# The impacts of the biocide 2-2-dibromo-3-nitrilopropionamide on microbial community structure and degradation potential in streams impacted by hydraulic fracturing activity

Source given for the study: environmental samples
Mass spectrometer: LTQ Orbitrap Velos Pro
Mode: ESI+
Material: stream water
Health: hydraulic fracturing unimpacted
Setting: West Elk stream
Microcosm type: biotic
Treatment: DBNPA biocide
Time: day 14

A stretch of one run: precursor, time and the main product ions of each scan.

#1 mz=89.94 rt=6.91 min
[77.9987:999]
[87.0040:747]
[82.9965:455]
[68.9934:179]
[79.0573:46]
[72.0145:44]
[55.9320:41]
[73.9939:40]
[75.9268:40]

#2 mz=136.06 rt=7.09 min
[117.9348:999]
[107.9504:179]
[89.9399:50]

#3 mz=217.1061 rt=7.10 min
[155.0704:999]
[199.0966:456]
[173.0809:428]
[111.0441:60]
[174.9801:45]

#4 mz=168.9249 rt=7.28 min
[168.9251:999]
[150.9144:81]
[149.9067:38]
[105.9348:35]
[124.0755:30]
[141.0658:26]
[123.9453:21]
[142.9664:21]
[119.9506:17]
[113.9637:16]
[127.0391:15]
[152.9622:15]
[124.9559:13]
[91.9554:13]

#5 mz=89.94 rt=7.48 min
[77.9987:999]
[82.9965:640]
[87.0040:551]
[68.9933:158]
[72.9350:47]

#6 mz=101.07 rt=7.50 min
[83.0603:999]
[60.0444:659]
[59.0604:351]
[83.0491:330]
[55.0542:236]
[74.0600:59]
[84.0797:44]
[72.9350:40]

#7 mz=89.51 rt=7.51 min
[77.9987:999]
[82.9965:661]
[87.0040:583]
[68.9935:163]

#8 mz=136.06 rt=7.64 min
[117.9348:999]
[107.9504:214]
[89.9399:58]

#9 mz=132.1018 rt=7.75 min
[112.9558:999]
[113.9637:451]
[113.9566:450]
[123.9453:159]
[105.9347:146]
[72.9372:108]
[113.9507:107]
[113.9402:106]
[88.0756:89]
[119.9507:83]
[90.9474:70]
[116.9265:50]
[91.9554:50]
[103.9552:47]

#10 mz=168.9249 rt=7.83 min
[168.9251:999]
[150.9146:79]
[105.9348:56]
[123.9452:52]
[124.0758:52]
[127.0390:50]
[141.0660:48]
[149.9068:46]
[91.9554:24]
[125.9735:22]
[141.1025:22]
[119.9512:21]
[151.0866:18]
[151.0753:18]

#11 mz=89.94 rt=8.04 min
[77.9987:999]
[82.9965:617]
[87.0040:447]
[68.9935:129]
[60.9127:40]

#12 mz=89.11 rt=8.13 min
[72.0807:999]
[77.9987:142]
[87.0040:115]
[82.9965:85]

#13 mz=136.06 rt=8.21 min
[117.9349:999]
[107.9505:219]
[89.9398:59]

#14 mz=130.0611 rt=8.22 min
[112.9559:999]
[99.9480:322]
[113.0583:151]
[113.9636:138]
[112.0505:101]
[112.0756:79]
[102.9442:55]
[78.8695:54]
[76.0068:51]

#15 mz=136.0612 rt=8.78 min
[117.9348:999]
[107.9507:161]
[119.9743:63]
[89.9398:45]

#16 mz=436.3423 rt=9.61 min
[417.7910:999]
[391.2846:791]
[337.8883:784]
[355.8346:235]
[338.8894:191]
[418.7730:183]
[373.8459:148]
[391.7949:145]
[389.8521:113]
[418.8752:92]
[360.7989:73]
[425.8341:73]
[234.8576:70]
[279.8655:65]

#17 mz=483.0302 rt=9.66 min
[384.7661:999]
[402.7773:389]
[464.7242:217]
[465.7281:166]
[384.8478:77]
[280.9124:76]
[200.0935:62]
[425.4430:59]
[306.8090:55]
[435.1955:52]
[294.1851:52]
[125.1004:51]
[463.5336:50]
[420.1225:50]

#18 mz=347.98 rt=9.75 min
[136.0619:999]
[250.0049:460]
[249.8726:167]
[267.8831:87]
[302.9238:69]

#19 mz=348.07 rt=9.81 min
[136.0618:999]
[250.0047:465]
[249.8726:140]
[267.8830:74]
[302.9237:70]

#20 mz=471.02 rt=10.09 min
[425.9008:999]
[372.9815:583]
[452.8297:525]
[391.7826:116]
[409.7915:113]
[452.8556:97]
[408.7895:44]
[390.9922:41]

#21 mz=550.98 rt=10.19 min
[505.8671:999]
[533.7676:170]
[532.7686:162]
[532.7144:121]
[533.7162:104]
[470.8105:88]
[471.8115:81]
[532.8034:59]
[453.8003:52]
[533.0892:43]

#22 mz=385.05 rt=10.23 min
[367.0926:999]
[368.0767:802]
[366.7555:281]
[350.0663:165]
[367.0643:93]
[349.0825:49]

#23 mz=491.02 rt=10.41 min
[393.0293:999]
[472.7480:594]
[429.8475:533]
[448.7919:487]
[447.7972:481]
[411.8349:435]
[445.8684:435]
[445.9573:429]
[473.0964:327]
[472.8414:322]
[130.8402:296]
[445.8274:290]
[229.1758:283]
[304.0083:275]

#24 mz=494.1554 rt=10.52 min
[449.0997:999]
[476.8413:157]
[475.8448:111]

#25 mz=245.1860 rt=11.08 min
[209.1649:999]
[227.1755:564]
[100.1121:159]
[210.1489:75]
[117.1387:75]

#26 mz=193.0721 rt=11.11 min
[176.0455:999]
[150.0663:292]
[166.0612:263]
[165.0771:134]

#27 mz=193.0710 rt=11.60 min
[176.0456:999]
[166.0612:721]
[150.0663:169]
[165.0773:64]

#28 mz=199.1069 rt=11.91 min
[155.1181:999]
[112.0758:494]
[86.0600:296]
[157.0973:270]
[181.0972:241]
[172.0380:60]
[120.0810:52]
[140.1435:45]

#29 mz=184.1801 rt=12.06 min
[139.1231:999]
[167.1544:334]
[98.0965:259]
[96.0808:256]
[126.1278:157]

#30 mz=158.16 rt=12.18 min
[140.1071:999]
[114.0914:352]
[113.0597:103]

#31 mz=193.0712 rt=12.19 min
[176.0456:999]
[166.0612:576]
[150.0663:195]
[165.0773:70]

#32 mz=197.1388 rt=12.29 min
[180.0405:999]
[179.0816:186]
[169.0979:140]
[169.1331:118]
[152.0709:115]
[180.0661:113]
[126.0544:99]
[182.8972:78]
[186.0905:74]
[65.0714:73]
[85.0086:72]
[142.1876:72]
[58.9659:71]
[169.0134:70]

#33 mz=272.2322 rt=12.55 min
[120.0237:999]
[119.9510:251]
[103.1310:157]
[138.0343:126]
[253.8862:120]
[241.8820:108]
[254.9948:72]
[119.9434:61]
[239.8862:57]
[257.0799:51]
[226.9235:49]
[244.9333:46]
[262.9147:41]
[187.9775:40]

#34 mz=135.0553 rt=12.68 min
[120.0237:999]
[117.9349:369]
[118.0081:345]
[119.9510:172]
[58.0646:130]
[107.9505:90]

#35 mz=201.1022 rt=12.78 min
[201.1024:999]
[108.0444:552]
[120.0237:187]
[145.0190:96]
[163.0294:76]
[184.0757:45]
[174.0336:25]
[58.0646:22]

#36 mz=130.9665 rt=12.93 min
[112.9559:999]
[130.9666:521]
[121.0047:217]
[120.0237:154]

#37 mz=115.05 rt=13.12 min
[58.0646:999]
[106.0241:633]
[85.0399:600]
[97.0647:509]
[81.9061:432]
[96.9612:342]
[94.1330:336]
[88.0158:313]

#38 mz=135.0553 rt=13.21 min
[117.9348:999]
[107.9505:216]
[108.0444:75]
[89.9398:49]
[120.0236:41]

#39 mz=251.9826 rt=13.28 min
[251.9829:999]
[233.9724:760]
[208.8771:273]
[234.9231:121]
[208.9438:44]
[120.0237:37]
[177.9825:34]

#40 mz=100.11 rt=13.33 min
[72.0682:999]
[72.0810:885]
[77.9990:834]
[58.0647:730]
[95.0636:557]
[83.0097:528]
[98.1014:527]
[84.9280:518]

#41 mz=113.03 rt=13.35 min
[72.9372:999]
[57.0209:904]
[58.0647:544]
[96.9622:435]
[88.0319:413]
[77.9210:344]

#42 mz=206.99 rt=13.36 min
[177.9825:999]
[165.9119:484]
[120.0237:323]
[162.9926:204]
[188.9738:185]
[195.9930:163]
[167.9574:159]
[183.9225:128]
[178.9865:115]
[176.9721:115]
[188.9379:112]
[160.9897:99]
[137.9638:98]
[132.9822:91]

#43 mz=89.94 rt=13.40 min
[77.9987:999]
[82.9965:519]
[87.0040:478]
[68.9934:125]
[65.9391:45]
[66.0684:43]
[70.9868:42]

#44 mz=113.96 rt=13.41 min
[72.9371:999]
[58.0646:427]
[105.9349:420]
[74.0473:375]
[93.1240:267]
[77.8745:242]
[78.9672:235]
[96.9473:230]
[61.0216:217]
[79.0057:215]

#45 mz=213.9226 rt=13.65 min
[195.9122:999]
[213.9229:562]
[120.0237:224]
[172.8620:146]
[195.9765:126]
[190.8726:95]
[170.9613:90]
[158.0272:77]
[169.9901:69]
[140.9510:66]
[183.9694:57]
[170.9852:56]
[196.1333:53]
[119.9510:52]

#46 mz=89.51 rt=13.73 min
[77.9987:999]
[87.0040:514]
[82.9965:488]
[68.9934:137]
[72.0808:95]
[72.9349:77]
[86.0063:74]
[79.0555:42]

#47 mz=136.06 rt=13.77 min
[117.9348:999]
[107.9504:215]
[89.9398:43]

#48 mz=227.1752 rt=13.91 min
[209.1647:999]
[227.1754:240]
[100.1121:123]

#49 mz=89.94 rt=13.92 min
[77.9987:999]
[82.9965:559]
[87.0040:350]
[68.9935:159]
[68.9225:46]
[72.0806:45]
[55.0749:44]
[54.0153:40]

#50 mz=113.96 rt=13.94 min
[72.9371:999]
[105.9349:556]
[58.0648:495]
[74.0475:305]
[107.0954:299]
[66.0950:278]
[85.0722:258]
[82.0535:223]
[101.0373:210]

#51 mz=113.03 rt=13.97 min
[95.0493:999]
[58.0647:721]
[105.9349:650]
[57.0210:557]
[72.9351:443]
[95.0853:430]
[72.9371:411]
[71.9277:403]
[73.0576:307]

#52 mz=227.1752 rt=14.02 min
[210.1683:999]
[120.0237:394]
[119.9510:56]

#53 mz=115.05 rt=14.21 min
[105.9348:999]
[72.9372:620]
[97.0650:510]
[97.0393:474]
[96.9604:454]
[99.0396:446]
[107.9036:390]
[96.9337:383]
[73.9424:366]
[59.0655:354]
[81.1001:328]
[54.9616:325]
[54.0517:285]

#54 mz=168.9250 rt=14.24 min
[168.9251:999]
[136.0632:851]
[120.0236:326]
[152.0582:147]
[150.9145:105]
[124.0758:101]
[141.0661:101]
[135.0555:97]
[123.9481:48]
[127.0392:41]
[149.9070:39]
[151.0756:37]

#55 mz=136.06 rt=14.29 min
[117.9348:999]
[107.9504:218]
[89.9398:48]

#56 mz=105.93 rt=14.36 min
[87.9445:999]
[73.9449:237]
[58.0644:53]
[102.8582:40]

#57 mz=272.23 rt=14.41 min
[197.9724:999]
[225.9673:265]
[215.9829:115]
[120.0237:113]
[199.9515:111]
[230.0110:85]
[243.9780:70]
[253.8370:49]
[180.9458:48]
[255.1702:44]

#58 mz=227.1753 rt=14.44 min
[209.1647:999]
[227.1754:195]
[100.1121:110]

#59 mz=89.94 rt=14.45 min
[77.9987:999]
[87.0040:522]
[82.9965:441]
[68.9935:98]

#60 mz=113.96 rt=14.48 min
[72.9370:999]
[105.9347:489]
[70.0857:270]
[71.9243:265]
[93.9662:263]
[72.0810:246]
[84.0119:235]
[50.9812:233]
[95.9837:230]
[56.0345:217]
[55.0638:210]

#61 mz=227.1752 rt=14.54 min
[210.1683:999]
[120.0237:538]
[119.9510:87]
[123.9457:58]
[105.9347:48]

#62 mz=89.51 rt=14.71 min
[77.9987:999]
[87.0040:461]
[82.9965:421]
[68.9933:80]

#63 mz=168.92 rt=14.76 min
[136.0632:999]
[120.0236:408]
[150.9146:208]
[152.0580:178]
[141.0660:163]
[124.0757:142]
[119.9510:111]
[135.0554:96]
[127.0392:54]
[150.0550:50]
[151.0501:48]
[149.9065:48]
[123.9483:42]
[105.9348:41]

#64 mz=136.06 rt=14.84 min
[117.9348:999]
[107.9504:208]
[89.9398:53]

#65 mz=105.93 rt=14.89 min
[87.9445:999]
[73.9449:291]

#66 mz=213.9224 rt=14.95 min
[195.9122:999]
[213.9228:585]
[120.0237:138]
[195.9766:129]
[158.0271:113]
[172.8619:85]
[140.9508:53]
[124.9762:51]
[183.9692:48]

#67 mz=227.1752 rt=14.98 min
[209.1647:999]
[227.1754:146]
[100.1120:114]

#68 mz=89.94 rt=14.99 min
[77.9987:999]
[82.9965:519]
[87.0040:507]
[68.9935:59]
[72.9350:49]
[68.0173:42]
[80.0357:40]

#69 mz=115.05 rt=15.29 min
[105.9348:999]
[72.9371:761]
[85.0396:760]
[97.0396:576]
[59.0367:497]
[58.0648:449]
[72.9349:410]
[91.9553:401]
[65.0005:337]
[96.0750:326]
[89.1160:317]
[83.8728:298]
[62.0540:278]

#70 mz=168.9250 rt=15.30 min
[168.9251:999]
[136.0632:493]
[120.0236:167]
[150.9145:97]
[124.0756:95]
[152.0581:66]
[141.0660:58]
[119.9510:49]
[135.0556:44]
[127.0390:41]
[105.9349:36]
[151.0750:35]
[149.9065:31]
[123.9481:27]

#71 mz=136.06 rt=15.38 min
[117.9348:999]
[107.9504:218]
[89.9398:50]

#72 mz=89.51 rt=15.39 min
[77.9987:999]
[87.0040:607]
[82.9964:574]
[68.9934:126]

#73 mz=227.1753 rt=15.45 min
[210.1683:999]
[120.0236:242]
[119.9511:80]
[105.9350:51]

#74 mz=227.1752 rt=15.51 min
[209.1647:999]
[227.1754:130]
[100.1120:116]

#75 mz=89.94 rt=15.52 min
[77.9987:999]
[87.0040:625]
[82.9964:598]
[68.9933:150]
[64.9857:45]
[63.0578:43]
[56.9146:40]

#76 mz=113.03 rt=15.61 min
[95.0492:999]
[105.9349:430]
[72.9370:386]
[70.0650:245]
[57.0210:198]
[85.8935:164]
[107.1196:159]
[67.9347:158]
[87.9908:157]
[65.0524:146]
[84.0593:144]

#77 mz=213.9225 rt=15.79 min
[195.9122:999]
[213.9228:561]
[158.0270:117]
[195.9770:106]
[120.0237:96]
[183.9691:88]
[140.9509:79]
[172.8618:61]
[141.9587:41]

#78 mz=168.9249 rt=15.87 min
[168.9251:999]
[136.0632:468]
[120.0236:133]
[150.9146:102]
[152.0580:96]
[124.0758:93]
[141.0659:84]
[119.9509:54]
[127.0390:44]
[135.0553:44]
[151.0755:34]
[157.0463:31]
[105.9347:28]
[149.9067:28]

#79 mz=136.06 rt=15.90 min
[117.9348:999]
[107.9504:206]
[89.9398:53]

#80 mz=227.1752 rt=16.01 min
[210.1683:999]
[120.0237:249]
[119.9508:112]
[105.9349:67]
[123.9452:51]

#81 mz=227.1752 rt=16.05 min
[209.1647:999]
[227.1754:201]
[100.1120:115]

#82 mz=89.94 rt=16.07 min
[77.9986:999]
[82.9964:483]
[87.0040:391]
[68.9935:135]

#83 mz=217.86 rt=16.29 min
[155.0704:999]
[138.9451:964]
[136.9472:892]
[199.0966:414]
[173.8698:312]
[107.9443:256]
[137.9373:214]
[173.0807:205]
[109.9423:197]
[120.0237:193]
[135.9393:182]
[194.9408:181]
[155.9869:117]
[105.9348:110]

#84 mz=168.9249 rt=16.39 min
[168.9251:999]
[151.0866:261]
[120.0236:156]
[136.0633:153]
[150.9146:94]
[141.0659:58]
[105.9349:47]
[119.9508:39]
[149.9066:38]
[127.0392:31]
[152.0900:30]
[123.9454:28]
[152.0583:21]
[91.9554:21]

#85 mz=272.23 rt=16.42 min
[197.9724:999]
[225.9673:274]
[199.9516:131]
[215.9830:124]
[243.9779:67]
[180.9458:51]

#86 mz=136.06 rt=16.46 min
[117.9348:999]
[107.9504:224]
[89.9398:58]

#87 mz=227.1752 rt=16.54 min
[210.1683:999]
[120.0237:157]
[105.9349:50]
[119.9508:42]

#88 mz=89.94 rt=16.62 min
[77.9987:999]
[82.9965:484]
[87.0040:464]
[68.9933:112]
[72.9348:85]
[71.9269:84]
[72.9365:69]
[65.9890:57]
[52.9907:57]

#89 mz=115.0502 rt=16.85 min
[105.9348:999]
[91.9554:637]
[96.9608:628]
[97.0649:474]
[96.9379:431]
[112.8825:391]
[88.0339:350]
[72.0948:286]

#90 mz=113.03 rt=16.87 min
[105.9349:999]
[95.0491:565]
[95.0854:315]
[72.9370:266]
[72.9346:182]
[75.8991:177]
[71.9292:174]
[95.0523:158]
[109.9727:158]
[98.9003:151]
[89.1252:129]

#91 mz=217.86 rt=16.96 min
[155.0704:999]
[138.9451:905]
[136.9471:860]
[199.0966:448]
[120.0237:268]
[107.9443:261]
[109.9424:259]
[173.0808:250]
[173.8697:224]
[137.9373:221]
[135.9394:217]
[171.9930:125]
[156.0736:119]
[194.9406:107]
